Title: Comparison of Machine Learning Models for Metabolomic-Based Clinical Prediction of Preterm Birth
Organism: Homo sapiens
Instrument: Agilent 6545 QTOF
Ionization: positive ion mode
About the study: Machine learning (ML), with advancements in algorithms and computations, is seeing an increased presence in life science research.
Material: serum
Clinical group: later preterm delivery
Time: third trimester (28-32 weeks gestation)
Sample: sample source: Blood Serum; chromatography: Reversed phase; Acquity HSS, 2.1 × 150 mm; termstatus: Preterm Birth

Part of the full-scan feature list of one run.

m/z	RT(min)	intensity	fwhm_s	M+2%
320.182	7.19	3.6e3	4	-
381.187	7.19	1.4e3	4	-
295.069	7.19	1.4e3	5	-
171.102	7.19	1.1e3	4	-
125.096	7.19	9.7e2	4	-
444.280	7.19	8.6e2	10	-
408.767	7.19	8.2e2	11	-
843.526	7.19	7.8e2	9	-
313.132	7.19	4.4e3	3	-
593.326	7.19	3.9e3	3	-
294.158	7.19	3.1e3	2	-
359.136	7.19	1.9e3	3	-
382.143	7.19	1.4e3	4	-
239.163	7.19	1.4e3	4	-
587.308	7.19	1.3e3	3	-
329.103	7.19	7.6e2	4	-
398.108	7.19	7.4e2	4	-
376.126	7.19	7.3e2	4	-
301.198	7.20	4.5e3	8	-
477.284	7.20	3.4e3	9	-
227.059	7.20	3.0e3	3	-
158.153	7.20	2.0e3	4	-
366.215	7.20	1.2e3	4	-
455.271	7.20	4.0e3	9	-
499.798	7.20	1.9e3	7	-
300.197	7.20	1.0e3	4	-
328.095	7.20	9.7e2	4	-
373.218	7.21	2.3e3	6	-
393.187	7.21	9.6e2	5	-
496.819	7.21	7.4e2	11	-
477.785	7.22	1.7e3	9	-
535.286	7.22	1.3e3	7	-
521.812	7.22	1.1e3	9	-
285.166	7.22	1.0e3	7	-
543.824	7.22	8.9e2	9	-
324.213	7.22	9.2e2	3	-
277.117	7.22	7.9e2	2	-
160.544	7.23	1.9e3	2	-
474.806	7.23	8.4e2	10	-
499.296	7.23	2.9e3	9	-
138.549	7.23	1.4e3	2	-
466.310	7.23	1.1e3	3	-
263.088	7.24	1.9e3	4	-
488.301	7.24	1.3e3	5	-
313.161	7.24	1.2e3	4	-
353.192	7.24	1.1e3	5	-
421.181	7.24	8.8e2	6	-
249.107	7.25	3.0e3	4	-
521.310	7.25	2.3e3	10	-
391.208	7.25	1.8e3	4	-
285.070	7.25	1.7e3	4	-
309.166	7.26	4.6e3	4	-
266.145	7.26	3.1e3	4	-
339.176	7.26	2.9e3	5	-
543.323	7.26	1.8e3	9	-
497.204	7.26	1.0e3	3	-
172.028	7.26	3.8e3	4	-
188.000	7.26	2.3e3	4	-
150.071	7.26	2.0e3	4	-
358.181	7.26	2.0e3	2	-
170.083	7.26	1.7e3	5	-
109.101	7.26	1.5e3	5	-
217.120	7.26	9.5e2	5	-
248.117	7.26	9.5e2	3	-
367.174	7.26	8.4e2	5	-
375.220	7.26	8.2e2	3	-
195.137	7.26	7.9e2	7	-
112.990	7.26	7.5e2	5	-
145.122	7.26	7.3e2	4	-
86.517	7.26	7.2e2	6	-
320.100	7.27	4.9e3	4	-
521.262	7.27	2.8e3	3	-
57.069	7.27	2.3e3	4	-
490.220	7.27	1.7e3	3	-
230.143	7.27	1.6e3	3	-
538.252	7.27	1.2e3	3	-
246.118	7.27	1.0e3	3	-
175.080	7.27	1.0e3	4	-
411.197	7.27	9.1e2	3	-
190.001	7.27	8.9e2	4	-
240.129	7.27	8.7e2	3	-
270.167	7.27	7.3e2	4	-
405.078	7.27	7.2e2	5	-
364.117	7.27	7.1e2	3	-
345.224	7.27	4.5e3	7	-
313.096	7.27	2.2e3	4	-
587.349	7.27	8.7e2	10	-
157.083	7.27	8.5e2	11	-
371.097	7.27	7.9e2	4	-
255.117	7.28	1.3e3	4	-
565.337	7.28	1.2e3	9	-
327.140	7.28	9.8e2	6	-
342.152	7.28	8.3e2	3	-
191.104	7.29	1.1e3	4	-
386.252	7.30	8.0e2	4	-
208.169	7.30	1.4e3	4	-
462.261	7.30	8.5e2	11	-
265.176	7.31	2.8e3	7	-
440.247	7.31	8.9e2	9	-
295.069	7.31	2.0e3	3	-
433.274	7.32	5.0e3	10	-
418.234	7.32	9.2e2	12	-
158.962	7.33	4.3e3	88	-
247.129	7.33	3.3e3	3	-
506.286	7.33	7.1e2	8	-
219.098	7.33	1.3e3	4	-
484.273	7.33	8.8e2	8	-
477.300	7.34	2.9e3	10	-
193.119	7.35	2.5e3	6	-
329.194	7.35	1.3e3	4	-
353.190	7.35	8.1e2	11	-
177.007	7.35	7.0e2	7	-
521.326	7.36	1.8e3	5	-
163.075	7.36	4.7e3	4	-
239.127	7.36	4.3e3	4	-
159.554	7.36	1.3e3	4	-
91.504	7.36	1.2e3	52	-
105.033	7.36	1.2e3	5	-
323.079	7.37	9.3e2	3	-
90.507	7.37	2.9e3	56	-
355.209	7.37	2.8e3	4	-
206.088	7.37	1.9e3	3	-
337.198	7.37	8.2e2	11	-
390.249	7.38	3.4e3	4	-
391.207	7.38	2.2e3	4	-
199.180	7.38	1.5e3	4	-
169.053	7.38	1.1e3	3	-
216.097	7.38	1.0e3	3	-
243.054	7.38	9.8e2	3	-
337.161	7.38	3.7e3	5	-
311.182	7.38	3.2e3	5	-
69.994	7.38	1.7e3	47	-
271.049	7.38	1.2e3	3	-
296.255	7.38	1.2e3	3	-
210.079	7.38	9.7e2	3	-
221.162	7.38	9.5e2	4	-
158.153	7.39	1.1e3	3	-
205.143	7.40	1.6e3	3	-
87.044	7.40	1.1e3	3	-
239.103	7.40	1.1e3	3	-
565.352	7.40	9.0e2	9	-
332.182	7.41	4.6e3	3	-
233.112	7.41	2.3e3	3	-
237.109	7.41	8.7e2	10	-
231.125	7.41	7.8e2	4	-
150.072	7.42	4.4e3	9	-
263.123	7.42	3.5e3	8	-
230.247	7.42	1.4e3	3	-
315.163	7.42	1.2e3	5	-
563.244	7.42	1.0e3	3	-
299.145	7.42	8.3e2	8	-
367.171	7.42	3.2e3	5	-
318.166	7.42	7.2e2	4	-
57.069	7.43	3.3e3	9	-
357.192	7.43	1.6e3	4	-
220.162	7.43	1.5e3	4	-
245.620	7.43	6.9e2	4	-
188.000	7.43	3.9e3	7	-
365.124	7.43	1.9e3	4	-
373.663	7.43	1.5e3	5	-
401.219	7.43	8.9e2	5	-
90.976	7.43	8.8e2	7	-
606.238	7.43	8.7e2	5	-
377.191	7.43	7.4e2	6	-
305.114	7.43	7.3e2	6	-
283.128	7.43	7.1e2	5	-
260.931	7.43	7.0e2	4	-
240.129	7.44	4.2e3	4	-
107.967	7.44	3.6e3	4	-
248.117	7.44	3.1e3	4	-
388.087	7.44	2.8e3	5	-
355.195	7.44	2.3e3	4	-
325.092	7.44	2.0e3	5	-
140.068	7.44	1.7e3	5	-
243.941	7.44	1.6e3	4	-
482.739	7.44	1.5e3	4	-
453.208	7.44	1.1e3	5	-
321.083	7.44	1.1e3	6	-
511.232	7.44	9.7e2	4	-
259.137	7.44	7.8e2	3	-
349.204	7.44	5.5e3	4	-
481.273	7.44	4.5e3	4	-
371.097	7.44	4.2e3	5	-
230.143	7.44	4.1e3	5	-
190.001	7.44	2.5e3	6	-
475.256	7.44	2.3e3	4	-
356.194	7.44	2.1e3	4	-
257.105	7.44	2.1e3	5	-
109.101	7.44	2.1e3	8	-
405.077	7.44	1.8e3	6	-
512.202	7.44	1.7e3	4	-
319.082	7.44	1.6e3	6	-
223.049	7.44	1.4e3	4	-
488.225	7.44	1.3e3	4	-
231.141	7.44	9.2e2	8	-
376.183	7.44	8.6e2	5	-
589.248	7.44	8.5e2	5	-
287.131	7.44	7.6e2	6	-
472.210	7.44	7.5e2	4	-
456.074	7.44	7.5e2	4	-
525.254	7.44	7.1e2	5	-
309.127	7.45	4.1e3	7	-
183.069	7.45	2.9e3	5	-
366.181	7.45	1.7e3	5	-
369.188	7.45	1.6e3	7	-
456.283	7.45	1.4e3	4	-
145.122	7.45	1.2e3	4	-
191.996	7.45	9.9e2	5	-
367.125	7.45	9.6e2	4	-
226.950	7.45	8.7e2	6	-
574.172	7.45	8.4e2	5	-
305.911	7.45	7.3e2	4	-
276.156	7.46	3.8e3	4	-
350.218	7.46	1.6e3	3	-
364.116	7.46	1.0e3	7	-
240.630	7.46	1.0e3	5	-
290.268	7.47	2.0e3	4	-
245.114	7.47	3.3e3	4	-
318.075	7.47	1.8e3	9	-
155.106	7.47	7.2e2	4	-
185.154	7.48	1.4e3	4	-
409.182	7.48	1.3e3	5	-
292.189	7.48	9.7e2	4	-
349.156	7.48	2.5e3	6	-
392.728	7.48	1.8e3	3	-
313.096	7.48	1.1e3	9	-
280.188	7.48	9.3e2	4	-
172.027	7.49	4.0e3	9	-
129.057	7.49	1.3e3	9	-
112.990	7.49	1.0e3	9	-
385.182	7.49	9.4e2	7	-
211.168	7.49	7.6e2	4	-
313.197	7.49	3.4e3	5	-
310.200	7.49	1.5e3	4	-
315.177	7.49	1.3e3	7	-
293.135	7.50	1.6e3	5	-
235.130	7.50	1.5e3	14	-
359.202	7.50	1.4e3	5	-
175.080	7.50	1.1e3	10	-
255.156	7.50	7.3e2	4	-
251.124	7.51	4.7e3	7	-
170.083	7.51	2.0e3	9	-
365.155	7.51	1.3e3	3	-
303.155	7.51	1.1e3	5	-
259.131	7.51	1.1e3	4	-
311.146	7.52	9.4e2	6	-
263.161	7.52	4.1e3	4	-
293.171	7.52	1.9e3	7	-
261.145	7.52	1.3e3	9	-
813.515	7.52	9.0e2	12	-
295.187	7.52	7.9e2	6	-
211.131	7.53	2.9e3	4	-
429.274	7.53	7.7e2	9	-
288.289	7.53	7.5e2	9	-
163.112	7.53	2.6e3	4	-
462.780	7.53	2.0e3	9	-
243.158	7.53	1.2e3	3	-
403.228	7.53	1.2e3	7	-
484.793	7.54	1.9e3	10	-
297.148	7.54	1.0e3	4	-
179.104	7.54	8.5e2	3	-
139.111	7.54	7.9e2	5	-
594.357	7.54	1.3e3	10	-
459.800	7.54	1.1e3	8	-
481.814	7.54	9.3e2	10	-
233.105	7.55	2.7e3	4	-
769.490	7.55	1.3e3	11	-
572.845	7.55	1.1e3	9	-
503.827	7.55	9.6e2	9	-
525.840	7.55	8.1e2	9	-
495.313	7.55	7.8e2	9	-
550.331	7.56	2.4e3	10	-
367.210	7.56	1.3e3	4	-
272.258	7.56	9.9e2	4	-
437.787	7.56	9.3e2	8	-
321.165	7.56	8.3e2	12	-
440.265	7.56	5.0e3	9	-
415.774	7.56	7.0e2	9	-
547.853	7.56	7.0e2	8	-
462.279	7.57	4.8e3	10	-
418.252	7.57	4.2e3	9	-
506.305	7.57	3.5e3	9	-
681.437	7.57	2.1e3	9	-
725.464	7.57	1.9e3	10	-
309.145	7.57	1.4e3	4	-
616.370	7.57	9.7e2	9	-
451.287	7.57	9.5e2	9	-
473.300	7.57	9.1e2	9	-
206.151	7.57	8.5e2	3	-
484.292	7.57	4.4e3	9	-
528.318	7.57	3.1e3	8	-
393.187	7.57	2.7e3	4	-
572.344	7.57	1.8e3	9	-
396.741	7.57	1.3e3	10	-
451.228	7.57	7.4e2	4	-
550.832	7.58	1.3e3	8	-
219.135	7.58	1.1e3	13	-
302.213	7.58	5.0e3	3	-
329.156	7.58	7.8e2	6	-
374.226	7.59	2.1e3	9	-
637.411	7.59	1.7e3	9	-
593.385	7.59	9.7e2	10	-
396.239	7.59	3.2e3	9	-
259.093	7.59	3.1e3	4	-
407.261	7.59	8.4e2	9	-
122.964	7.60	7.9e2	70	-
682.440	7.60	7.4e2	11	-
239.125	7.60	2.1e3	5	-
91.054	7.60	7.0e2	5	-
405.249	7.61	1.6e3	3	-
423.197	7.62	2.6e3	5	-
136.059	7.62	9.9e2	3	-
199.132	7.62	7.2e2	3	-
281.135	7.63	1.1e3	7	-
289.176	7.63	8.9e2	4	-
68.993	7.63	1.9e3	90	-
185.153	7.63	8.9e2	4	-
491.281	7.64	1.0e3	14	-
304.283	7.64	9.4e2	6	-
288.289	7.65	2.6e3	3	-
505.333	7.65	9.6e2	8	-
535.307	7.65	7.4e2	13	-
421.181	7.65	4.3e3	4	-
335.182	7.65	3.6e3	3	-
172.169	7.65	2.6e3	4	-
133.557	7.65	7.0e2	5	-
213.096	7.66	7.4e2	4	-
244.262	7.67	1.6e3	4	-
286.143	7.67	1.5e3	4	-
425.242	7.67	9.6e2	10	-
249.109	7.67	8.8e2	5	-
513.294	7.67	7.7e2	12	-
469.268	7.68	8.6e2	12	-
447.255	7.68	1.2e3	16	-
98.096	7.69	2.1e3	3	-
307.150	7.69	1.9e3	4	-
267.156	7.69	1.1e3	9	-
315.215	7.70	2.0e3	7	-
295.187	7.70	9.3e2	4	-
285.168	7.70	8.6e2	4	-
203.104	7.71	2.8e3	4	-
289.141	7.71	1.7e3	4	-
181.122	7.71	1.5e3	4	-
343.294	7.71	9.7e2	3	-
198.185	7.71	8.9e2	4	-
288.645	7.71	7.6e2	7	-
285.257	7.72	5.5e3	4	-
268.188	7.72	2.2e3	9	-
279.156	7.72	2.1e3	6	-
519.291	7.72	1.6e3	3	-
395.202	7.72	9.8e2	8	-
253.140	7.73	1.2e3	6	-
297.130	7.73	2.4e3	4	-
237.145	7.74	2.5e3	8	-
231.062	7.74	1.1e3	4	-
397.182	7.74	1.2e3	6	-
184.590	7.74	7.1e2	4	-
208.134	7.75	2.2e3	4	-
355.171	7.75	7.4e2	9	-
289.200	7.75	1.4e3	4	-
441.207	7.77	1.4e3	4	-
180.102	7.77	9.8e2	4	-
329.193	7.77	9.6e2	4	-
483.255	7.79	5.5e3	12	-
255.166	7.79	1.3e3	4	-
363.212	7.79	8.4e2	5	-
316.187	7.80	1.2e3	4	-
242.283	7.82	9.4e2	4	-
172.169	7.83	2.4e3	3	-
283.151	7.83	2.1e3	8	-
309.166	7.83	1.5e3	4	-
244.262	7.83	1.9e3	4	-
235.130	7.83	1.9e3	13	-
313.161	7.84	1.5e3	4	-
208.065	7.84	7.8e2	3	-
405.187	7.84	1.8e3	4	-
281.171	7.85	1.6e3	10	-
359.181	7.85	9.2e2	9	-
623.879	7.85	7.7e2	11	-
391.208	7.85	1.5e3	5	-
484.258	7.85	1.1e3	12	-
180.136	7.86	3.8e3	4	-
623.389	7.86	1.8e3	11	-
393.187	7.86	1.6e3	4	-
253.176	7.86	1.5e3	4	-
250.114	7.86	1.2e3	7	-
119.067	7.86	9.7e2	4	-
369.225	7.86	8.6e2	8	-
304.283	7.86	4.0e3	3	-
251.124	7.86	4.0e3	5	-
579.362	7.86	2.9e3	11	-
247.166	7.86	1.9e3	3	-
209.114	7.86	1.3e3	9	-
89.507	7.87	2.5e3	87	-
293.134	7.87	8.9e2	6	-
411.197	7.88	1.2e3	4	-
645.390	7.88	8.3e2	9	-
200.164	7.88	9.1e2	4	-
535.337	7.89	4.5e3	10	-
601.365	7.89	1.8e3	9	-
